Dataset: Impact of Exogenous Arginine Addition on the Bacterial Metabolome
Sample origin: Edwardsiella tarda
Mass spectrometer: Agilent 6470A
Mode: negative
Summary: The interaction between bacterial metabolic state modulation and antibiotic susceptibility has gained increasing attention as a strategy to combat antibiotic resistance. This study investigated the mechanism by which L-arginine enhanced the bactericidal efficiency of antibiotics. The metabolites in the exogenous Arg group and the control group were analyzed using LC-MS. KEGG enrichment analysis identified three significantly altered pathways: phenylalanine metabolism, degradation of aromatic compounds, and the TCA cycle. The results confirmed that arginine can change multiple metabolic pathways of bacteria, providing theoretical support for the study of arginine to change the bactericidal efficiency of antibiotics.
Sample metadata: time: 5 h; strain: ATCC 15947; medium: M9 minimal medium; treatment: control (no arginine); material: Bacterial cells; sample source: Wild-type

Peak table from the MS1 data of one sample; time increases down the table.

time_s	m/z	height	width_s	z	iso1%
501	631.297	1.8e6	4	1	28
501	416.338	1.4e6	5	1	27
501	505.218	1.2e6	4	1	24
501	589.326	8.9e5	5	-	-
501	504.234	7.6e5	5	-	-
502	461.191	6.2e6	5	1	21
502	601.250	3.1e6	5	1	30
502	454.256	2.3e6	4	1	26
502	529.179	1.4e6	4	1	22
502	669.238	8.7e5	4	-	-
502	576.255	4.1e6	5	1	30
502	556.288	3.5e6	5	1	24
502	524.299	2.9e6	4	1	26
502	333.135	7.6e5	6	-	-
502	605.190	7.6e5	6	1	32
502	102.955	7.5e5	7	-	-
502	598.238	7.5e5	4	-	-
502	382.208	7.3e5	7	-	-
503	384.935	5.2e6	7	-	-
503	605.282	3.4e6	5	1	23
503	242.943	3.3e6	6	-	-
503	452.922	3.2e6	8	1	11
503	144.922	2.6e6	8	-	-
503	520.909	2.5e6	7	1	13
503	503.288	2.2e6	5	1	32
503	310.930	2.0e6	6	-	-
503	378.917	2.0e6	7	-	-
503	158.977	1.6e6	6	-	-
503	198.931	1.5e6	7	-	-
503	588.896	1.5e6	7	-	-
503	129.974	1.4e6	7	-	-
503	271.227	1.3e6	5	-	-
503	446.905	1.3e6	8	-	-
503	507.283	1.2e6	7	1	26
503	307.999	1.1e6	5	-	-
503	160.976	1.0e6	7	-	-
503	226.965	1.0e6	6	-	-
503	514.893	8.8e5	7	-	-
503	656.884	7.8e5	7	-	-
503	547.315	7.5e5	4	-	-
503	673.269	7.4e5	5	-	-
503	178.962	7.3e5	7	-	-
503	306.918	7.0e5	5	-	-
504	583.307	7.2e5	5	-	-
505	551.310	2.9e6	6	1	25
505	449.231	1.8e6	9	-	-
505	559.314	2.5e6	5	-	-
505	480.273	2.5e6	6	-	-
505	297.243	1.0e6	6	-	-
506	596.282	3.5e6	7	-	-
506	482.204	3.0e6	3	-	-
506	426.876	2.8e6	2	-	-
506	578.309	1.5e6	4	-	-
506	586.236	1.3e6	4	-	-
506	554.205	1.2e6	4	-	-
506	558.284	9.5e5	3	-	-
506	484.200	8.3e5	3	-	-
507	522.283	6.3e6	4	1	25
507	939.473	2.4e6	3	1	54
507	565.262	2.0e6	6	-	-
507	509.222	1.3e6	3	-	-
507	1007.458	1.2e6	3	-	-
507	551.273	1.8e6	5	-	-
507	1318.721	9.6e5	4	1	77
507	514.292	8.8e5	3	-	-
507	425.292	2.6e6	4	-	-
507	1296.738	2.6e6	3	1	66
507	553.261	1.4e6	5	-	-
507	578.329	8.5e5	3	-	-
507	988.566	7.2e5	4	-	-
507	166.026	7.2e5	4	-	-
508	196.037	6.5e6	6	-	-
508	423.670	1.7e6	4	-	-
508	106.563	1.0e6	5	-	-
508	436.252	9.3e5	3	-	-
508	583.271	9.1e5	5	-	-
508	425.405	3.3e6	6	-	-
508	106.315	2.4e6	6	-	-
508	422.638	2.0e6	4	-	-
508	212.375	1.8e6	4	-	-
508	489.272	1.4e6	5	-	-
508	426.659	1.1e6	3	-	-
508	212.627	8.1e5	2	-	-
508	477.297	7.7e5	9	-	-
508	212.382	7.4e5	3	-	-
509	522.178	2.3e6	4	-	-
509	106.316	1.2e6	4	-	-
509	140.010	1.1e6	5	-	-
509	425.418	3.4e6	3	-	-
509	224.851	1.7e6	6	-	-
509	510.246	1.7e6	5	-	-
509	106.565	7.0e5	4	-	-
510	214.048	5.6e6	7	-	-
510	482.250	5.0e6	6	1	24
510	510.282	3.0e6	7	1	36
510	898.503	2.6e6	7	-	-
510	428.256	1.6e6	5	-	-
510	591.305	1.4e6	6	-	-
510	863.516	8.0e5	2	-	-
510	479.240	6.6e6	5	1	28
510	508.267	5.6e6	6	1	20
510	134.893	2.7e6	6	-	-
510	498.282	2.3e6	5	-	-
510	109.242	2.2e6	4	-	-
510	438.225	1.5e6	6	-	-
510	218.879	1.3e6	4	-	-
510	1322.752	1.1e6	6	1	66
511	880.495	1.8e6	5	1	49
511	449.632	1.2e6	4	-	-
511	450.884	1.2e6	3	-	-
511	136.890	8.1e5	6	-	-
511	454.145	2.0e6	4	-	-
511	448.415	2.0e6	6	-	-
511	447.648	7.8e5	4	-	-
511	225.383	7.1e5	3	-	-
512	112.816	5.6e6	5	-	-
512	1352.803	3.0e6	3	1	100
512	113.810	2.5e6	5	-	-
512	100.171	2.0e6	4	-	-
512	112.819	1.8e6	5	-	-
512	492.270	1.6e6	4	-	-
512	548.192	1.3e6	5	-	-
512	536.299	1.2e6	6	-	-
512	1349.770	1.1e6	2	-	-
512	113.812	1.0e6	6	-	-
512	113.067	1.0e6	5	-	-
512	635.260	9.4e5	4	-	-
512	112.820	9.1e5	4	-	-
512	899.506	8.6e5	3	-	-
512	923.515	6.6e6	3	1	47
512	897.500	5.8e6	6	-	-
512	500.278	5.3e6	5	1	32
512	565.316	4.2e6	10	1	15
512	906.513	2.1e6	5	1	56
512	468.272	1.9e6	4	-	-
512	567.275	1.7e6	7	-	-
512	636.256	1.4e6	6	-	-
512	965.486	1.1e6	4	-	-
512	608.295	1.1e6	4	-	-
512	992.506	8.2e5	3	-	-
513	494.288	2.6e6	4	1	29
513	735.324	1.3e6	5	-	-
513	535.241	1.1e6	3	-	-
513	544.267	3.6e6	6	1	36
513	508.219	1.6e6	4	1	38
513	580.221	9.2e5	5	-	-
513	986.551	8.2e5	3	-	-
514	524.298	5.9e6	5	1	23
514	543.320	3.5e6	5	1	26
514	570.283	3.3e6	5	1	29
514	523.229	1.7e6	4	-	-
514	506.287	1.4e6	4	-	-
514	655.228	1.1e6	3	-	-
514	233.158	1.1e6	6	-	-
514	454.257	1.0e6	4	-	-
514	662.270	9.2e5	5	-	-
514	506.251	9.0e5	5	-	-
514	465.279	8.4e5	11	-	-
514	483.236	8.1e5	5	-	-
514	597.279	4.3e6	34	-	-
514	507.284	1.6e6	5	-	-
514	722.213	1.3e6	4	-	-
515	503.288	3.0e6	5	1	24
515	377.161	1.7e6	6	-	-
515	520.301	1.6e6	5	-	-
515	381.218	1.2e6	5	-	-
515	547.315	1.2e6	6	-	-
515	761.339	1.1e6	6	-	-
515	269.212	9.9e5	9	-	-
515	271.227	8.7e5	5	-	-
515	569.271	8.1e5	5	-	-
515	284.223	7.2e5	4	-	-
516	576.255	3.9e6	13	1	29
516	299.258	3.7e6	5	1	21
516	480.272	3.6e6	6	1	25
516	569.335	2.8e6	4	1	38
516	601.250	2.4e6	6	-	-
516	241.217	2.2e6	4	-	-
516	422.230	1.4e6	9	1	25
516	603.267	1.4e6	5	1	40
516	113.988	8.8e5	8	-	-
516	138.568	7.4e5	6	-	-
516	559.315	2.8e6	5	1	33
516	550.314	2.7e6	5	-	-
516	583.308	9.6e5	5	-	-
516	367.246	8.5e5	4	-	-
516	267.157	7.4e5	3	-	-
517	627.266	1.6e6	5	1	37
517	517.179	9.3e5	5	-	-
517	449.192	4.1e6	5	-	-
517	633.201	3.8e6	6	1	31
517	384.934	3.6e6	8	-	-
517	242.943	2.4e6	7	-	-
517	379.155	2.0e6	5	-	-
517	602.273	1.9e6	5	-	-
517	129.974	1.7e6	7	-	-
517	631.298	1.7e6	6	1	30
517	378.918	1.4e6	8	-	-
517	520.229	1.2e6	4	1	24
517	446.906	8.8e5	8	-	-
518	180.972	5.7e6	8	-	-
518	577.325	2.8e6	4	1	22
518	144.922	2.4e6	8	-	-
518	158.977	1.3e6	6	-	-
518	198.931	1.2e6	7	-	-
518	588.897	1.1e6	14	-	-
518	588.256	8.9e5	4	-	-
518	226.965	7.7e5	7	-	-
519	310.931	1.4e6	9	-	-
519	424.263	1.2e6	4	-	-
519	160.975	8.8e5	8	-	-
519	585.330	1.7e6	6	-	-
519	178.962	7.1e5	7	-	-
519	279.163	7.1e5	5	-	-
519	431.220	7.0e5	4	-	-
520	436.256	7.6e5	10	-	-
520	654.225	3.3e6	6	1	31
520	522.245	1.0e6	9	-	-
521	508.219	1.8e6	5	-	-
521	535.243	1.5e6	4	-	-
521	423.214	1.4e6	5	-	-
521	626.295	7.1e5	5	-	-
521	558.283	6.9e5	9	-	-
521	552.258	6.6e6	6	1	27
521	590.272	5.9e6	7	1	31
521	875.516	2.5e6	5	1	37
521	551.274	2.3e6	6	-	-
521	633.315	2.1e6	8	-	-
521	991.503	1.9e6	6	1	54
521	524.261	1.0e6	4	-	-
522	582.269	3.8e6	6	-	-
522	622.298	3.0e6	8	-	-
522	1374.785	1.5e6	4	1	96
522	515.289	1.2e6	3	-	-
522	239.201	9.9e5	5	-	-
522	616.289	9.7e5	4	-	-
523	578.273	5.9e6	5	-	-
523	196.037	4.2e6	6	-	-
523	608.284	3.8e6	6	1	25
523	112.819	3.0e6	6	-	-
523	134.893	2.6e6	4	-	-
523	548.194	2.2e6	4	-	-
523	241.217	1.8e6	4	-	-
523	614.293	1.6e6	7	-	-
523	634.299	8.4e5	3	-	-
523	225.634	8.4e5	2	-	-
523	136.890	7.9e5	4	-	-
523	421.225	6.1e6	4	-	-
523	508.267	6.1e6	6	1	22
523	100.171	5.4e6	3	-	-
523	584.282	5.3e6	6	1	32
523	906.512	2.8e6	4	1	47
523	577.290	2.4e6	5	-	-
523	100.282	2.1e6	3	-	-
523	449.636	2.0e6	4	-	-
523	113.810	1.9e6	5	-	-
523	214.048	1.8e6	6	-	-
523	986.550	1.7e6	5	1	91
523	889.533	1.7e6	4	1	46
523	225.383	1.6e6	3	-	-
523	113.067	1.1e6	6	-	-
523	613.289	1.1e6	7	-	-
523	662.272	1.0e6	5	-	-
523	225.390	7.9e5	3	-	-
524	610.300	4.4e6	6	1	36
524	534.246	4.1e6	5	-	-
524	447.434	4.0e6	2	-	-
524	453.118	3.6e6	3	-	-
524	275.168	2.3e6	7	-	-
524	249.149	1.9e6	4	-	-
524	120.565	1.7e6	4	-	-
524	479.240	1.5e6	5	-	-
524	224.856	1.3e6	6	-	-
524	112.820	1.3e6	6	-	-
524	761.339	1.2e6	6	-	-
524	506.253	1.1e6	4	-	-
524	640.311	1.1e6	4	-	-
524	116.344	1.0e6	4	-	-
524	311.179	7.7e5	4	-	-
524	972.541	6.9e5	5	-	-
524	120.317	2.1e6	6	-	-
524	524.298	2.1e6	5	-	-
524	492.271	1.3e6	5	-	-
524	120.567	8.1e5	4	-	-
524	954.511	7.2e5	3	-	-
525	419.221	2.2e6	5	-	-
525	481.464	1.8e6	5	-	-
525	494.289	1.8e6	5	-	-
525	1012.572	1.1e6	12	-	-
525	113.812	9.1e5	4	-	-
525	450.098	5.9e6	6	-	-
525	560.261	2.8e6	7	-	-
525	464.242	1.1e6	6	-	-
525	971.538	1.1e6	7	-	-
525	113.060	9.8e5	3	-	-
525	132.947	7.2e5	15	-	-
526	481.276	6.1e6	2	-	-
526	624.317	4.6e6	6	1	39
526	832.475	4.5e6	6	1	52
526	526.291	4.2e6	5	1	29
526	453.133	2.7e6	3	-	-
526	1297.764	2.5e6	3	1	69
526	509.251	2.5e6	5	-	-
526	132.941	2.0e6	20	-	-
526	506.287	1.8e6	4	-	-
526	315.218	1.2e6	5	-	-
526	858.491	1.0e6	10	-	-
526	117.935	7.8e5	15	-	-
526	211.623	7.3e5	2	-	-
526	570.284	3.3e6	5	-	-
526	877.486	2.8e6	3	-	-
526	105.350	1.9e6	5	-	-
526	395.730	1.5e6	4	-	-
526	118.925	1.1e6	32	-	-
526	130.928	8.2e5	33	-	-
527	396.071	2.9e6	5	-	-
527	549.244	1.9e6	7	-	-
527	224.847	1.4e6	4	-	-
527	936.459	1.4e6	4	-	-
527	564.312	1.2e6	4	-	-
527	493.150	1.1e6	3	-	-
527	209.190	7.4e5	8	-	-
527	578.308	5.4e6	7	-	-
527	520.303	2.4e6	4	-	-
527	394.704	2.3e6	5	-	-
527	397.389	1.6e6	7	-	-
527	449.190	1.1e6	8	-	-
528	396.253	6.4e6	8	-	-
528	480.196	3.4e6	6	-	-
528	396.261	3.1e6	6	-	-
528	569.335	2.9e6	4	-	-
528	453.180	2.6e6	7	-	-
528	448.248	2.0e6	9	-	-
528	269.212	9.2e5	2	-	-
528	178.962	8.6e5	10	-	-
528	102.931	6.9e5	26	-	-
528	522.283	6.2e6	5	-	-
528	550.313	4.2e6	4	1	36
528	273.206	1.1e6	6	-	-
528	115.942	7.0e5	12	-	-
529	532.198	3.0e6	11	1	31
529	881.418	2.9e6	5	1	39
529	525.177	1.8e6	8	-	-
529	602.272	1.6e6	6	-	-
529	600.186	1.5e6	11	-	-
529	949.406	1.5e6	4	-	-
529	115.802	1.3e6	12	-	-
529	811.497	1.0e6	6	-	-
529	1029.429	7.8e5	2	-	-
529	197.862	7.5e5	5	-	-
529	659.466	2.7e6	20	-	-
529	461.274	1.8e6	6	-	-
529	820.476	1.3e6	7	-	-
530	605.320	4.9e6	4	1	29
530	423.214	1.9e6	8	-	-
530	426.251	1.1e6	10	-	-
530	455.175	1.1e6	7	-	-
530	627.266	1.0e6	7	-	-
530	619.346	9.3e5	2	-	-
530	916.498	8.7e5	5	-	-
530	585.330	2.0e6	5	1	35
530	667.170	1.9e6	11	-	-
530	593.164	1.2e6	10	-	-
530	549.152	1.1e6	7	-	-
530	735.159	9.8e5	6	-	-
530	226.181	6.9e5	7	-	-
531	599.182	5.9e6	11	-	-
531	633.201	4.4e6	10	1	29
531	475.206	3.0e6	6	1	30
531	622.311	2.8e6	2	-	-
531	101.805	1.5e6	6	-	-
531	450.089	8.8e5	5	-	-
531	825.430	8.6e5	4	-	-
531	1022.559	8.2e5	6	-	-
531	227.222	7.9e5	7	-	-
531	101.807	7.2e5	5	-	-
531	392.894	2.9e6	2	-	-
531	397.568	2.7e6	2	-	-
531	227.141	2.1e6	8	1	20
531	592.344	9.2e5	3	-	-
532	577.260	7.6e5	6	3	111
533	384.934	3.4e6	13	-	-
533	577.380	1.5e6	2	-	-
533	446.906	8.4e5	7	-	-
533	548.263	8.1e5	5	-	-
533	514.891	7.2e5	5	-	-
533	180.972	4.2e6	12	-	-
533	645.313	3.8e6	5	1	32
533	588.898	1.2e6	12	-	-
533	378.919	1.2e6	8	-	-
533	577.072	1.1e6	4	-	-
533	492.234	1.1e6	9	-	-
533	158.977	9.9e5	11	-	-
534	558.282	1.6e6	7	1	32
534	694.319	1.4e6	5	1	48
534	226.965	7.2e5	9	-	-
534	521.298	5.5e6	6	1	24
534	174.955	5.3e6	11	-	-
534	242.943	1.9e6	9	-	-
534	129.974	1.9e6	11	-	-
